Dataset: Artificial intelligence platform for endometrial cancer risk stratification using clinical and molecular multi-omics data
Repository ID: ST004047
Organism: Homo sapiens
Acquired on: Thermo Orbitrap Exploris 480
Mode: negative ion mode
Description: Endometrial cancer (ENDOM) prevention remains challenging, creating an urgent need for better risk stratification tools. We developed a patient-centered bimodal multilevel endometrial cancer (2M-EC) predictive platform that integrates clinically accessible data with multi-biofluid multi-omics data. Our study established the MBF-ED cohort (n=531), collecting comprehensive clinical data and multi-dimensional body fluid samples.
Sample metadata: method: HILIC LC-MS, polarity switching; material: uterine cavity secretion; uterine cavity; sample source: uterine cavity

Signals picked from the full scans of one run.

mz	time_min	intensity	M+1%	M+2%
117.929	5.42	4.5e5	-	-
249.055	5.42	3.8e5	-	-
229.083	5.43	4.1e6	10	-
187.072	5.43	3.2e6	10	-
116.929	5.43	2.8e6	-	-
98.025	5.43	1.8e6	-	-
256.059	5.43	8.6e5	-	-
78.919	5.43	5.6e5	-	-
527.215	5.43	5.4e5	32	-
114.020	5.43	5.0e5	-	-
447.065	5.43	4.8e5	-	-
272.982	5.44	1.8e6	-	-
111.056	5.44	1.7e6	7	-
256.050	5.44	8.4e5	-	-
200.093	5.44	7.0e5	-	-
145.062	5.44	5.3e5	-	-
175.061	5.44	4.5e5	-	-
221.067	5.44	4.2e5	-	-
115.921	5.44	4.2e5	-	-
355.013	5.44	3.6e5	-	-
367.105	5.45	3.7e6	15	-
149.046	5.45	2.5e6	7	-
154.087	5.45	8.3e5	-	-
101.072	5.45	4.8e5	-	-
624.145	5.45	4.2e5	-	-
155.046	5.46	2.3e6	8	-
127.051	5.46	2.0e6	8	-
129.067	5.46	1.3e6	-	-
366.109	5.46	1.0e6	-	-
427.126	5.46	7.8e5	19	-
171.078	5.46	4.6e5	-	-
174.060	5.47	3.5e6	-	-
253.131	5.47	1.3e6	13	-
452.138	5.47	1.0e6	16	-
136.892	5.47	8.5e5	-	-
133.014	5.47	6.2e5	-	-
320.053	5.47	5.6e5	-	-
298.070	5.47	5.0e5	-	-
232.065	5.47	3.9e5	-	-
138.067	5.48	1.3e6	-	-
238.093	5.48	3.7e5	-	-
196.073	5.50	1.7e6	10	-
154.062	5.50	9.9e5	-	-
281.982	5.50	5.0e5	-	-
110.072	5.50	4.9e5	-	-
159.030	5.50	4.1e5	-	-
124.003	5.50	3.7e5	-	-
157.098	5.51	1.2e6	-	-
168.981	5.51	4.2e5	-	-
409.221	5.51	4.1e5	-	-
327.181	5.52	1.3e6	25	-
226.120	5.52	4.1e5	-	-
224.056	5.53	4.7e6	11	-
387.120	5.53	1.4e6	31	-
461.081	5.53	1.1e6	21	-
219.099	5.53	7.9e5	-	-
147.030	5.53	7.3e5	-	-
353.090	5.53	7.1e5	-	-
203.056	5.53	5.3e5	-	-
245.078	5.53	4.7e5	-	-
96.960	5.53	4.2e5	-	-
154.966	5.54	1.1e6	-	-
307.067	5.54	7.9e5	-	-
282.084	5.54	7.8e5	-	-
215.067	5.54	5.7e5	-	-
220.083	5.55	1.1e6	-	-
74.025	5.55	9.1e5	-	-
202.083	5.55	4.9e5	-	-
323.079	5.56	5.1e6	13	3
304.034	5.56	2.7e6	9	-
322.083	5.56	1.3e6	-	-
383.100	5.56	8.1e5	-	-
335.049	5.57	1.7e6	-	-
309.063	5.57	8.6e5	-	-
166.013	5.57	8.2e5	-	-
165.005	5.57	7.9e5	-	-
168.018	5.57	6.4e5	-	-
292.036	5.57	5.7e5	-	-
336.061	5.58	1.8e6	11	-
103.040	5.58	1.8e6	6	-
74.025	5.58	1.0e6	-	-
114.058	5.58	6.1e5	-	-
99.009	5.58	4.5e5	-	-
159.078	5.58	3.7e5	-	-
117.019	5.60	8.7e5	-	-
201.113	5.60	5.5e5	-	-
181.060	5.60	3.6e5	-	-
278.057	5.61	4.3e6	-	-
124.015	5.61	1.1e6	-	-
357.049	5.61	8.9e5	13	-
266.946	5.61	8.4e5	16	-
303.058	5.61	5.8e5	-	-
325.040	5.62	7.3e5	-	-
121.030	5.62	6.0e5	-	-
289.050	5.62	4.7e5	-	-
339.039	5.62	4.1e5	-	-
214.083	5.62	3.9e5	-	-
167.083	5.62	3.8e5	-	-
313.023	5.63	4.7e6	9	3
137.034	5.63	1.4e6	-	-
